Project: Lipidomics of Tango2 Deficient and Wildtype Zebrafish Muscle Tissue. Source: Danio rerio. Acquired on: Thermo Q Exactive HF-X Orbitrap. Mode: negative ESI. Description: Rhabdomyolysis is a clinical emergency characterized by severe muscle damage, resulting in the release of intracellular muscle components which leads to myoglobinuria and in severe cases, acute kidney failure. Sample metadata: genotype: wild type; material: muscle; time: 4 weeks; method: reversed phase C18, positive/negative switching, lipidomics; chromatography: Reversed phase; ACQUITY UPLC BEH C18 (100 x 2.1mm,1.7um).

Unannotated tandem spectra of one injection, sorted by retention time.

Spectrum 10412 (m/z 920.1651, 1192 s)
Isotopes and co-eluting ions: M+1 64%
204.056   44.7
301.711   50.9
702.925   100.0
920.166   65.7

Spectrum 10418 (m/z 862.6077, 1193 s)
163.987   9.1
182.113   9.1
213.014   12.7
215.923   100.0
396.153   11.8

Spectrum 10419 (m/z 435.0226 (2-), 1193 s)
50.745   0.6
57.695   0.6
60.938   1.8
128.784   0.6
130.874   0.6
198.051   0.6
230.880   0.6
247.995   0.6
276.939   0.5
327.005   2.4
347.011   2.2
395.015   0.8
415.015   2.6
435.023   100.0

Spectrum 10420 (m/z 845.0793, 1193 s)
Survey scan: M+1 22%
60.641   19.3
116.363   13.7
123.162   17.3
217.584   100.0
313.068   13.9
845.071   32.2

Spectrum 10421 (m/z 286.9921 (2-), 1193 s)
50.749   2.0
58.504   1.9
60.712   4.3
67.342   2.4
73.040   2.0
122.913   2.1
149.355   2.1
216.383   17.2
216.409   4.0
236.996   4.6
247.001   2.6
266.985   16.1
286.992   100.0

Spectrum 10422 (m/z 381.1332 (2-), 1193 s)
56.187   3.4
60.711   6.1
60.714   3.8
64.466   4.4
71.944   3.4
80.260   3.5
96.959   5.1
111.884   3.2
118.041   3.5
125.972   4.1
140.970   3.4
154.053   11.3
154.194   3.1
208.075   15.2
216.383   35.1
240.065   9.9
255.463   3.7
258.505   3.4
340.983   5.5
360.995   5.3
373.953   3.7
381.134   100.0

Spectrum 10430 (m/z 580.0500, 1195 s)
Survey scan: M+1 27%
52.052   0.6
63.080   0.6
76.991   0.6
104.009   0.6
215.747   6.6
220.278   0.8
367.036   9.4
488.712   0.8
491.045   0.7
511.046   0.8
559.034   1.9
560.044   1.9
580.050   100.0

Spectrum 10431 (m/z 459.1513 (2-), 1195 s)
50.195   3.0
60.779   3.6
60.937   5.5
66.103   3.1
72.256   3.3
95.700   3.4
215.705   3.8
215.735   20.8
215.769   6.2
245.091   100.0
301.661   8.6
459.150   25.3

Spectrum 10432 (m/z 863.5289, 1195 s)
141.122   35.7
177.996   29.4
213.014   63.0
219.082   100.0
270.030   26.9
311.782   34.0
473.355   31.7

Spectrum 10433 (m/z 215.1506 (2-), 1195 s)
122.893   3.9
125.872   100.0
126.881   8.1
157.862   31.0
166.992   2.8
170.870   4.0
182.859   6.9
194.987   4.3
218.678   5.4

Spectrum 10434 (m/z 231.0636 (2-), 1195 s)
99.925   8.1
115.920   6.4
116.928   6.2
127.870   15.9
129.935   5.2
140.960   22.4
143.951   4.7
156.955   22.8
159.042   26.5
167.068   16.2
175.941   10.5
181.897   8.7
184.950   100.0
186.934   5.7
187.074   5.2
187.941   6.3
190.992   6.1
202.887   4.6
210.999   6.6
218.659   5.6
218.685   6.3
231.064   55.7

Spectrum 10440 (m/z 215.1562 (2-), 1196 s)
122.894   3.2
125.872   100.0
126.880   7.4
157.863   33.5
159.042   2.3
166.994   2.3
170.871   4.2
182.860   10.3
194.987   4.3
219.083   3.8

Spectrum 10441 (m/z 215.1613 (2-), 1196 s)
122.894   3.3
125.872   100.0
126.880   5.4
157.862   27.1
166.993   3.8
170.871   2.6
182.860   7.3
194.988   4.6

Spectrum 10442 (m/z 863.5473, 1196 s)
65.028   41.7
77.055   33.9
213.015   100.0
276.287   36.5
341.333   37.9
518.845   40.4

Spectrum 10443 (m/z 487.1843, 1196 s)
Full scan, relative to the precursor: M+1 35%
52.917   7.2
73.040   75.7
100.074   6.3
125.114   6.5
145.923   6.8
173.059   9.7
218.048   12.6
218.074   30.1
259.107   100.0
338.256   7.5
339.933   7.8
426.984   8.8
487.185   70.1

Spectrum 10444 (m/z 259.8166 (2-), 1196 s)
218.054   5.6
221.843   100.0
223.839   63.4
259.817   3.1

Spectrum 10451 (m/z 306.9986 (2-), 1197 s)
60.669   4.5
162.839   3.1
186.569   2.3
199.170   2.5
214.926   5.5
216.985   4.9
217.009   15.5
236.995   2.4
256.517   2.1
266.990   6.5
278.988   2.7
286.993   26.0
302.001   2.4
307.000   100.0

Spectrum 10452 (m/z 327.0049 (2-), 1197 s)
60.334   1.6
60.667   1.6
60.936   2.5
70.335   1.7
72.537   1.7
75.694   1.7
78.622   1.5
86.509   1.8
89.177   1.5
216.987   8.3
217.020   3.7
278.985   2.0
286.992   10.2
301.647   2.2
301.715   3.6
307.001   22.6
327.005   100.0

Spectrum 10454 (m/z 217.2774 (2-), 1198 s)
60.579   2.2
61.987   5.5
96.959   2.4
125.872   5.5
126.873   4.3
127.869   100.0
128.877   8.9
140.899   2.0
145.026   7.0
155.887   2.3
156.895   2.2
157.862   2.7
159.860   27.3
170.887   4.7
172.867   5.4
172.993   14.5
176.996   2.3
181.898   7.0
184.858   2.4
219.293   5.8

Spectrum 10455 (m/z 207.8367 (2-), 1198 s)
125.872   53.6
127.870   100.0
157.862   13.3
159.860   27.1
162.839   42.7
162.982   2.0
163.847   38.4
163.986   4.2
207.838   4.4
219.291   3.2

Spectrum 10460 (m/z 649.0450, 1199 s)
60.940   2.7
60.943   1.2
213.014   3.3
215.028   19.5
347.010   1.8
367.020   2.9
375.694   1.3
387.027   1.7
435.022   17.9
436.032   1.1
580.051   2.4
585.871   1.3
603.655   1.2
629.043   3.5
649.046   100.0

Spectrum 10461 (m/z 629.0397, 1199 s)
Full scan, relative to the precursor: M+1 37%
108.034   1.3
521.023   1.5
609.029   1.9
629.039   100.0

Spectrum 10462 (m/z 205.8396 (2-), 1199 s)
125.872   100.0
157.863   26.9
160.842   30.1
161.849   28.6
162.982   3.6
205.840   3.9
215.222   2.7
215.248   3.4

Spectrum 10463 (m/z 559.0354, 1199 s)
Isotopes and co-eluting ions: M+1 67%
53.338   1.7
60.593   1.8
69.364   1.7
124.696   1.8
150.123   1.7
218.719   4.5
218.745   5.4
559.036   100.0

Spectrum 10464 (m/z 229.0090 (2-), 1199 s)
60.594   1.5
80.916   24.8
99.925   1.8
100.925   2.3
125.872   6.9
126.880   1.1
142.992   1.0
157.862   1.9
181.897   8.8
182.827   1.7
182.955   2.8
184.876   1.4
186.873   1.4
188.996   2.1
202.887   2.4
204.884   3.3
209.003   3.2
211.133   1.1
218.716   4.8
223.274   1.1
229.010   100.0
246.933   1.2
